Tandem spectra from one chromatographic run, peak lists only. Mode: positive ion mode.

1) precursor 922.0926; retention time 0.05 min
Product m/z:
922.1026 172.1326 133.0395 208.9983 127.0689 597.9384 461.0119 770.0693 622.1347 187.0097 262.9097 576.7913 687.9337
rel_int:
100 11 9 8 8 7 7 7 6 6 6 5 5

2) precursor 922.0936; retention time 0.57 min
Product m/z:
922.1002 398.8586 478.0102 689.7509 619.8467 626.8546 706.9025 678.1389 500.8900 655.7417 738.2537 652.6951
rel_int:
100 11 7 7 6 6 6 6 5 5 5 5

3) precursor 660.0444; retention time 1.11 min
Product m/z:
242.9468 226.9721 248.9087 378.9357 258.9230 316.8989 180.9106 446.9222 158.9730 244.9497 294.9748 498.9380 322.8622 384.8918 122.9346 106.9640 300.9208 243.9510 124.9304 436.9171 198.8961 250.9003
rel_int:
100 66 41 32 23 22 19 15 14 13 12 11 10 10 10 10 8 8 8 8 7 7

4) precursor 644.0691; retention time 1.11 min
Product m/z:
644.0697 242.9486 226.9730 232.9294 258.9267 158.9796 300.9225 368.9151 122.9372 378.9339 264.8822 174.9447 362.9538 468.8617 462.9018 190.9229 430.9468 243.9455 302.9169 238.9249 332.8768 164.9274
rel_int:
100 29 27 14 12 12 12 10 10 8 7 6 6 6 4 4 4 4 4 4 4 4

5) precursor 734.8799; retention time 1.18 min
Product m/z:
242.9527 258.9282 122.9372 174.9568 378.9435 226.9770 190.9338 394.9193 326.9230 260.9271 310.9473 446.9338 124.9362 244.9498 462.9154 106.9627 274.9059 243.9569
rel_int:
100 63 36 18 17 15 14 12 10 9 7 7 7 6 6 6 5 4

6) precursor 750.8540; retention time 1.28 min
Product m/z:
258.9305 242.9538 122.9387 274.9066 190.9352 394.9204 260.9308 326.9233 174.9566 410.8996 462.9135 378.9479 124.9380 342.9025 106.9624 478.8918 206.9136 226.9776 276.9069 244.9527 192.9321 396.9191
rel_int:
100 65 48 28 21 17 15 11 11 10 10 8 8 6 6 5 5 5 5 4 4 3

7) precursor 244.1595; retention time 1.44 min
Product m/z:
185.1152 155.1004 157.1153 167.1018 139.1037 186.1185 140.0888 209.1177 227.1427 156.1017 127.1028 112.0882 137.0876 212.0818 118.1017 98.0736 110.0820 115.0639 184.1309
rel_int:
100 35 27 18 18 13 12 8 7 6 5 5 4 4 4 4 4 4 3

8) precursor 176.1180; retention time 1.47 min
Product m/z:
113.0839 114.0683 156.9799 114.0869 95.0731 116.0884 96.0586 115.0896 120.0726 152.9730 159.0958 157.9767 146.0809 163.0450 132.9613
rel_int:
100 23 23 17 13 10 10 9 8 8 7 6 6 5 5

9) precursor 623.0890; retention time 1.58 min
Product m/z:
540.0805 478.0564 558.0952 456.0510 476.0605 394.0247 414.0338 416.0297 541.0829 331.9985 289.9822 352.0106 479.0606 396.0205 311.9921 354.0034 559.1008 458.0459 374.0149 269.9746 291.9802
rel_int:
100 38 34 21 20 18 15 14 13 9 8 8 7 6 6 5 5 5 5 4 4

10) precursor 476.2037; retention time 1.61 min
Product m/z:
134.0624 116.0484 127.0569 365.1534 161.1239 184.0971 98.9932 163.0943 241.1591 370.7203 109.0408 176.0647 342.2481 265.1608 118.0565 260.1107 371.1346 459.1888 118.0987 237.1637 241.0718 246.2141
rel_int:
100 46 23 11 9 8 7 7 6 6 6 6 6 5 5 5 5 5 5 5 5 5

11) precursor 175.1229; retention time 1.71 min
Product m/z:
116.0886 112.0912 98.0746 117.0897 127.1023 101.0516 115.1122 173.1174 110.0743 131.9643 114.9432 113.0910 128.0909 130.1032 155.0186
rel_int:
100 63 22 10 7 6 5 5 4 4 4 4 3 3 3

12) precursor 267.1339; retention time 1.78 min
Product m/z:
110.0885 211.1393 221.1374 156.0976 176.1068 210.1574 249.1389 165.1289 222.1383 204.1089 148.1071 183.1370 183.1500 177.1107 107.0966 154.0819 248.0573 137.9153 122.1134 176.1623 111.0804 123.0800
rel_int:
100 51 39 38 31 24 17 16 16 10 10 9 8 8 7 7 7 6 6 6 6 5

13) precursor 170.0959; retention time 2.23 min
Product m/z:
134.0814 135.0856 152.0918 124.0941 106.0819 168.0868 107.0889
rel_int:
100 24 19 10 7 4 4

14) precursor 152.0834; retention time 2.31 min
Product m/z:
134.0795 110.0524 123.0885 135.0509 106.0797 96.0900 135.0889 108.0971 136.0857 106.0510 104.0644 124.1000
rel_int:
100 13 12 12 11 6 6 5 5 5 4 4

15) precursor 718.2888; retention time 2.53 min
Product m/z:
540.2115 516.2125 700.3281 517.2112 541.2200 528.2225 386.1395 558.2229 701.3305 522.1973 380.0959 498.2077 682.3126 716.3575 499.1966 235.1635 671.3182 622.1138 510.2134 368.1060 409.1194 382.1205
rel_int:
100 91 88 76 48 40 36 34 33 32 32 32 31 30 29 24 20 19 17 17 17 16

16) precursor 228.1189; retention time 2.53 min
Product m/z:
141.0880 169.0883 211.1074 142.0902 166.9700 170.0917 151.1212 98.0603 131.9738 123.0771 113.0784 170.1239 170.0441 152.1052 95.0723 183.1277
rel_int:
100 35 30 9 6 6 4 4 4 4 3 3 3 3 3 3

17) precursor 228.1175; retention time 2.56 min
Product m/z:
141.0867 211.1063 169.0958 203.0027 167.1063 184.9906 140.0915 148.9614 212.9865 142.1015 183.1429 166.9717 139.0842 141.1202 213.1241 136.0683 148.0632 113.0494 149.0378 125.0876 148.9269 194.9739
rel_int:
100 30 10 10 9 8 7 6 6 6 6 5 5 5 5 5 5 4 4 4 4 4

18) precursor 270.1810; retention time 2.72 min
Product m/z:
211.1414 165.1281 212.1444 141.0888 183.1414 210.1572 144.0868 98.0751 166.1351 120.0986
rel_int:
100 18 15 14 12 8 6 4 3 3

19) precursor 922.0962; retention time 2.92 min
Product m/z:
727.3619 572.0410 543.1371 735.3555 599.0192 311.1373 499.1010 573.9373 425.2651 594.0905 486.2408 260.1519 690.9297 819.1798 747.3995 159.0695 450.2035 475.0928 675.2405 224.0793 451.0628 653.1551
rel_int:
100 88 84 79 77 77 76 74 73 72 70 68 68 68 66 65 65 65 65 64 60 59

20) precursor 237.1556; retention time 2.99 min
Product m/z:
110.0888 174.1551 164.1447 166.0900 111.0918 209.1756 167.0930 176.1481 138.0900 220.1438 139.1075 192.1465 232.1418 143.9994 105.0891 100.9844 219.1623 172.9663 124.0637 141.0741 204.1399 163.1172
rel_int:
100 26 24 17 10 8 8 6 6 5 5 4 4 4 4 3 3 3 3 3 3 3

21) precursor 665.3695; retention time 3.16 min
Product m/z:
622.1235 623.1409 535.3173 501.3133 350.1133 121.0938 521.9119 187.1377 456.0658 197.0744 495.2533 459.0235 152.0925 127.1024 624.1489 142.9599 275.1251 370.1835 228.1470 309.9924 185.1276 540.0873
rel_int:
100 20 14 11 10 9 9 9 8 8 8 7 7 7 7 6 6 6 6 6 6 6

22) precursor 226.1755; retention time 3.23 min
Product m/z:
209.1617 125.0892 210.1639 154.0994 212.9891 203.0041 166.9761 181.1617 153.0927 184.9916 136.1319 129.1250 98.1071 211.1571 111.1072 124.0714 194.9727 108.0972 152.1077 185.9595 203.9700 141.1010
rel_int:
100 99 27 25 15 14 9 9 9 7 7 6 6 6 6 6 6 5 5 5 5 5

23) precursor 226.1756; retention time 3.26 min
Product m/z:
209.1619 125.0917 154.0988 181.1624 210.1638 126.0928 153.0908 182.1680 184.9930 155.0993 182.0534 136.1349 112.0914 211.1675 211.1481
rel_int:
100 89 29 24 18 9 8 6 5 4 4 4 3 3 3

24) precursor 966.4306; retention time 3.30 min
Product m/z:
204.1199 186.1038 407.2330 560.2701 144.0862 138.0766 205.1272 126.0738 226.1863 715.2058 127.0762 669.4009 125.9339 146.0973 868.0551 187.1067 528.2805 634.1383 153.0882 184.1309 577.9566 602.0444
rel_int:
100 21 17 17 14 14 11 10 8 8 8 7 7 7 7 6 6 6 6 6 5 5

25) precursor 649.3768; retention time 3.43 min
Product m/z:
127.1064 211.1417 113.0880 631.4096 256.1675 169.1201 257.1617 343.2176 274.1888 315.1845 501.3176 535.3278 246.1416 131.1021 483.3030 226.1922 298.1948 473.3118 325.1941 492.3147 106.0844 228.1287
rel_int:
100 96 81 75 61 52 51 45 45 44 41 38 37 36 34 34 34 34 27 27 27 27

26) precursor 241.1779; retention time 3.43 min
Product m/z:
196.1259 197.1257 153.1504 136.0805 116.1294 213.1927 135.0149 161.0253 179.1700 167.0900 144.1282 161.0121 234.2003 121.0962 105.0505 112.0714 128.1197 195.1028
rel_int:
100 48 44 29 28 27 26 25 24 23 22 22 22 22 21 20 18 18

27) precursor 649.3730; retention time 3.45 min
Product m/z:
274.1862 127.1111 519.3204 501.3083 246.1467 211.1401 187.1356 491.3242 333.1963 378.2578 228.1348 343.2223 631.4108 473.3157 520.3270 325.2068 175.1005 256.1627 218.1462 246.1773 622.1354 315.1779
rel_int:
100 68 68 64 64 49 45 39 38 37 36 36 34 33 30 29 29 29 28 27 26 26

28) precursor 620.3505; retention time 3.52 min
Product m/z:
540.0938 478.0679 558.1081 476.0717 394.0339 456.0623 416.0397 414.0448 332.0084 352.0192 541.0963 289.9922 458.0605 374.0279 354.0134 287.9941 312.0007 269.9793 396.0311 290.9744 334.0102 559.1086
rel_int:
100 38 32 21 21 17 12 12 10 9 8 6 5 5 4 4 4 4 4 4 3 3

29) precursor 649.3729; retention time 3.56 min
Product m/z:
519.3270 127.1051 274.1802 169.1243 378.2597 211.1387 343.2173 631.4097 325.2006 501.3094 256.1710 455.2943 113.0880 491.3312 246.1515 473.3079 315.2040 333.1995 157.0869 114.0723 131.1044 502.3186
rel_int:
100 84 76 70 64 62 59 46 46 45 44 39 36 35 33 32 32 32 29 29 28 28

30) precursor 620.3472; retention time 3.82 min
Product m/z:
540.0976 478.0677 558.1107 394.0375 476.0735 456.0642 414.0475 416.0409 332.0106 541.1015 352.0189 289.9905 458.0623 291.9893 354.0121 290.9785 126.0120 396.0322 245.9769 479.0660 310.0018 287.9967
rel_int:
100 36 31 22 20 17 14 14 11 10 7 7 6 5 4 4 4 4 4 4 3 3

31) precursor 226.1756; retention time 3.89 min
Product m/z:
209.1625 125.0919 154.0986 126.0947 210.1682 98.0778 203.0031 212.9863 136.1245 166.9780 184.9933 211.1685 153.0951 181.1590 115.0778 95.0640
rel_int:
100 71 32 17 5 4 4 4 4 3 3 3 3 3 3 3

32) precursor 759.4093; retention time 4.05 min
Product m/z:
232.1547 378.2366 252.1471 234.1338 111.0626 236.1424 129.0760 233.1614 214.1550 106.0697 128.0906 146.1027 360.2306 380.2101 216.1388 148.0838 248.1533 379.2537 326.2105 412.7338 110.0725 503.0149
rel_int:
100 29 19 10 9 8 8 8 8 8 7 7 7 6 6 5 5 5 5 5 5 5

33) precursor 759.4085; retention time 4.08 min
Product m/z:
232.1552 378.2387 234.1337 111.0625 233.1586 216.1207 214.1422 252.1462 172.0902 129.0743 104.0843 128.0890 106.0652 483.3063 379.2411 484.3072 248.1553 253.1456 398.2264 217.1188 629.3861 148.0835
rel_int:
100 17 17 16 12 11 11 11 9 9 8 8 8 6 6 5 5 5 5 5 4 4

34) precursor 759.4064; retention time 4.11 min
Product m/z:
232.1557 234.1348 378.2403 214.1429 252.1478 233.1599 111.0619 216.1224 483.3031 128.0928 248.1483 253.1509 146.1038 196.1344 104.0904 250.1561 239.1137 172.0901 184.0928 379.2272 484.3000 622.1503
rel_int:
100 22 19 14 13 12 11 10 9 8 6 5 5 5 5 4 4 3 3 3 3 3

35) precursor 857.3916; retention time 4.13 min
Product m/z:
232.1560 378.2379 483.2956 234.1368 233.1619 252.1518 248.1525 111.0622 216.1216 214.1438 342.2132 629.3706 387.9091 484.3020 218.1402 398.2240 379.2444 129.0756 382.2418
rel_int:
100 21 17 16 13 12 11 10 9 9 7 7 6 5 5 4 4 4 4

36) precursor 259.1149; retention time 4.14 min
Product m/z:
195.1103 167.1091 149.0946 256.9801 213.1180 107.0754 214.1275 129.0858 182.0674 121.0946 187.9463 153.0929 153.9799 188.9624 211.1755 114.0757 220.9757 155.0668 205.9630 240.9783 131.0779 181.0823
rel_int:
100 30 24 22 19 15 14 12 9 9 9 8 8 7 7 7 7 7 7 6 6 6

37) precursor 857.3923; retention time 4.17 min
Product m/z:
232.1552 483.2934 378.2371 234.1348 252.1497 216.1239 248.1574 111.0624 484.3010 629.3832 233.1617 214.1367 398.2432 361.2433 198.1093 253.1497 146.0998 387.9136 342.2079 379.2344 524.3288 630.3748
rel_int:
100 25 25 22 21 14 12 12 8 8 8 7 6 6 5 5 5 4 4 4 4 4

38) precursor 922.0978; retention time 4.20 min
Product m/z:
430.9330 350.9544 196.9984 332.9384 448.9497 436.9044 416.9308 294.9921 434.0204 527.2929 434.9077 282.1482 483.2953 218.9622 334.6901 531.0612 350.9054 232.1601 234.9590 378.2637 305.1081 379.2400
rel_int:
100 68 32 29 18 18 16 16 15 14 14 13 13 12 12 11 11 11 11 11 10 10

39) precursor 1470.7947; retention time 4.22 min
Product m/z:
294.9858 392.9785 588.9708 196.9920 490.9682 686.9652 784.9537 882.9521 590.9752 980.9613 588.8988 492.2388 1176.9266 606.0109 589.2120 688.9858 783.8173 188.1015 296.9878 214.9994 302.1998 1274.9061
rel_int:
100 91 76 71 61 28 13 10 9 6 5 5 4 4 3 3 3 3 3 3 3 3

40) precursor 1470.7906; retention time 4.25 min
Product m/z:
294.9856 392.9781 490.9709 196.9928 588.9622 686.9590 784.9576 882.9307 590.9690 1078.9385 980.9305 296.9872 285.0809 1078.8303 589.9524
rel_int:
100 97 91 82 70 50 21 13 7 7 6 6 4 4 3

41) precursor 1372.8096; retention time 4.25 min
Product m/z:
392.9788 196.9925 294.9850 490.9692 588.9628 686.9548 784.9451 882.9398 492.9909 99.0018 980.9409 393.9843 399.1874 198.9908 392.7862 394.9807
rel_int:
100 93 85 83 46 29 18 13 7 7 5 5 4 3 3 3

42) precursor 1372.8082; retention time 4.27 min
Product m/z:
392.9787 294.9856 490.9716 196.9928 588.9642 686.9561 784.9552 590.9781 492.9668 980.9460
rel_int:
100 70 60 44 38 21 6 5 4 3

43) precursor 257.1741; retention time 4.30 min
Product m/z:
128.0916 100.0911 211.1780 142.1078 195.1048 143.1104 114.1137 121.0944 162.0787 213.1223 101.0965 107.0780 188.9614 129.0862 126.0712 182.1173 185.9347 198.0869 241.1384 214.1255 130.0891 117.0074
rel_int:
100 44 28 27 16 16 7 7 7 7 7 7 7 6 6 6 6 5 5 5 5 5

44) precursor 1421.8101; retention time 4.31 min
Product m/z:
196.9937 294.9868 392.9810 588.9640 490.9688 686.9662 882.9406 784.9451 492.9753 980.9409 98.9981 1078.9398 1176.9224
rel_int:
100 71 50 46 44 20 14 10 6 6 5 4 3

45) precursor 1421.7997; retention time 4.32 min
Product m/z:
294.9858 196.9922 392.9777 490.9755 588.9631 686.9584 784.9515 882.9370 394.9808 98.9988 688.9651 1078.9194 980.9911 641.8780 1176.9163 296.9881
rel_int:
100 94 73 45 42 30 14 10 7 5 4 4 4 4 4 3

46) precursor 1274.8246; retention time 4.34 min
Product m/z:
392.9786 294.9853 490.9715 196.9930 588.9703 686.9727
rel_int:
100 92 53 49 22 7

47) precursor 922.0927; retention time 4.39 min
Product m/z:
430.9398 350.9464 448.9429 332.9423 528.9377 234.9495 790.1155 445.8999 630.2017 432.9337 123.0814 361.2422 436.9525 196.9953 352.9660 759.4544 316.9671 457.3148 112.0655 370.9588
rel_int:
100 48 29 25 23 21 17 16 15 14 12 11 11 11 11 10 9 9 9 9

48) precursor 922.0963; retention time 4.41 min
Product m/z:
430.9305 350.9517 332.9401 528.9385 448.9539 218.9795 332.9917 136.0773 638.4568 234.9554 136.9552 432.9371 144.0341 332.2404 518.7936 240.9610
rel_int:
100 48 21 18 18 11 10 10 9 9 8 8 7 7 7 6

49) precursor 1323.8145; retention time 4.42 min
Product m/z:
196.9927 294.9850 392.9813 490.9672 686.9648 784.9608 588.9745 296.9893 641.9018 536.8994 443.2110 99.0019 345.2221 491.0124 528.9379 882.9325 392.7333 686.9156 1178.9473 414.9502 643.8890 543.8925
rel_int:
100 65 31 24 16 14 12 9 7 7 6 6 6 6 6 6 6 5 5 5 5 5

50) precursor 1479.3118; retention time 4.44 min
Product m/z:
196.9935 294.9874 392.9830 588.9609 490.9691 686.9576 708.9381 610.9422 414.9786 605.9865 784.9336 882.9726 508.0015 710.9337 416.9332 498.9538 801.9876 410.0143 292.2306 899.9627 599.2991 120.9814
rel_int:
100 55 36 22 21 10 10 8 8 7 7 6 6 6 6 6 5 4 4 4 4 4

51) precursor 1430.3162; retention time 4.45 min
Product m/z:
196.9940 294.9826 392.9762 490.9641 414.9656 686.9718 588.9662 801.9843 610.9496 507.9986 904.9485 492.9650 99.0013 899.9660 312.0148 198.9908 550.9271 606.0195 1002.9562 409.9983 412.2135 218.9727
rel_int:
100 71 39 23 20 20 19 18 15 14 13 12 11 11 10 10 9 8 8 7 7 7

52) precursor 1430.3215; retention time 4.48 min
Product m/z:
196.9917 294.9819 392.9760 490.9702 801.9865 784.9445 806.9338 588.9741 283.1214 686.9628 997.9620 610.9423 507.9865 528.9237 1095.9918 590.9653 514.9079 704.0433 1095.9353 703.9902 349.0461 1391.9406
rel_int:
100 78 55 39 29 19 16 15 14 11 10 10 10 10 9 8 8 8 8 7 7 7

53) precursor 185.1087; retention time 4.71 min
Product m/z:
114.0760 157.1263 115.0747 98.0784 139.1050 169.0834 113.0990 140.1653 150.0770
rel_int:
100 57 34 33 32 30 26 25 19

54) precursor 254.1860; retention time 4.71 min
Product m/z:
195.1429 167.1438 194.1600 125.0920 98.0748 166.1609 196.1452 122.1194 126.0974 177.1292 164.1462 115.1045 218.9600 150.1008 158.9735 105.0182 176.9855 136.9504 168.1580 150.8574 154.0863 185.1321
rel_int:
100 62 32 15 7 7 7 7 6 5 5 4 4 4 4 4 4 4 4 3 3 3

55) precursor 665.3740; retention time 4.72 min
Product m/z:
333.1979 535.3240 185.1234 445.2726 315.1825 113.0865 463.2846 647.3916 131.1003 147.0975 287.1877 300.2218 272.1632 431.1253 156.1118 612.3827 289.2005 376.2463 619.3933 255.1526 499.2902 255.1101
rel_int:
100 77 51 44 40 38 37 32 32 31 29 29 27 26 26 24 24 23 22 22 22 20

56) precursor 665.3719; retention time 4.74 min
Product m/z:
185.1191 333.1906 246.1433 463.3061 290.1859 315.1852 535.3313 157.0859 113.0898 354.9241 334.2011 186.1254 204.1395 285.1799 228.1474 291.1750 131.0778 336.9554 341.1882 358.9287 630.3485 147.1004
rel_int:
100 77 57 53 49 48 44 32 21 19 19 18 18 17 17 16 16 16 15 15 15 15

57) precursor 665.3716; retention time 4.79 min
Product m/z:
315.1830 131.1028 463.2928 333.1972 185.1219 535.3244 289.2031 175.0966 157.0879 290.1770 377.2310 341.1985 464.2905 271.1824 376.2416 246.1520 622.1346 507.3249 159.1049 129.0905 167.1047 394.2638
rel_int:
100 77 66 62 60 52 45 44 40 35 34 26 26 26 25 21 21 17 16 16 15 15

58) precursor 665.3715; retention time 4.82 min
Product m/z:
333.1928 315.1786 463.2929 289.1956 290.1838 246.1466 131.1018 535.3204 647.4061 113.0886 377.2284 334.1977 376.2509 305.2074 637.4211 175.0970 200.1342 203.1329 316.1842 507.3222 291.1817 341.2020
rel_int:
100 99 62 48 48 41 36 34 26 25 19 19 19 17 17 16 16 12 12 12 12 11

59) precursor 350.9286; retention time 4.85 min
Product m/z:
270.9748 190.9923 172.9813 136.9532 252.9619 234.9481 237.2191 209.0036 286.9525 257.9391 192.0008 124.0311 184.0660 217.1245 295.1918 313.0198
rel_int:
100 42 32 28 17 14 10 8 8 7 7 6 6 6 6 6

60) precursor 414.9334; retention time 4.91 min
Product m/z:
120.9865 256.9810 318.9427 238.9671 336.9649 220.9537 160.1119 187.1028 279.1140 138.9999 224.1683 149.0832 119.1092 124.0309 152.0220 158.1195 241.0086 150.0885 300.9279 266.0095 284.3460 296.9279
rel_int:
100 25 17 14 12 11 9 8 8 8 7 7 7 6 6 6 6 6 6 5 5 5

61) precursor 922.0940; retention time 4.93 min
Product m/z:
430.9238 350.9566 270.9704 235.9955 321.0958 338.9583 352.0237 445.9078 112.0694 332.9392 373.9084 566.0659 723.8364 666.4150 665.4328
rel_int:
100 70 33 28 26 25 25 24 23 22 19 19 18 18 17

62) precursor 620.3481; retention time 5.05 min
Product m/z:
540.0946 478.0681 558.1068 394.0347 476.0722 456.0612 332.0089 414.0447 416.0391 541.1005 352.0186 458.0589 289.9911 374.0243 269.9792 334.0037 274.9789 354.0144 330.0118 479.0650 396.0309 291.9846
rel_int:
100 39 32 22 21 19 12 11 11 8 8 7 6 4 4 4 4 4 4 4 4 3

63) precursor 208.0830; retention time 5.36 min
Product m/z:
98.0763 144.0888 190.9884 136.9500 145.0914 172.9798 154.9618 143.0543 136.0721 166.0730 102.0665 205.9685 136.9182 100.9983 169.9352
rel_int:
100 78 17 12 11 9 9 7 6 6 5 5 5 5 4

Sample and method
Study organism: Colostethus panamansis
Acquired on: maXis
Sample: setting: dorsal skin; extract: ethyl acetate; medium: R2A broth
Dataset: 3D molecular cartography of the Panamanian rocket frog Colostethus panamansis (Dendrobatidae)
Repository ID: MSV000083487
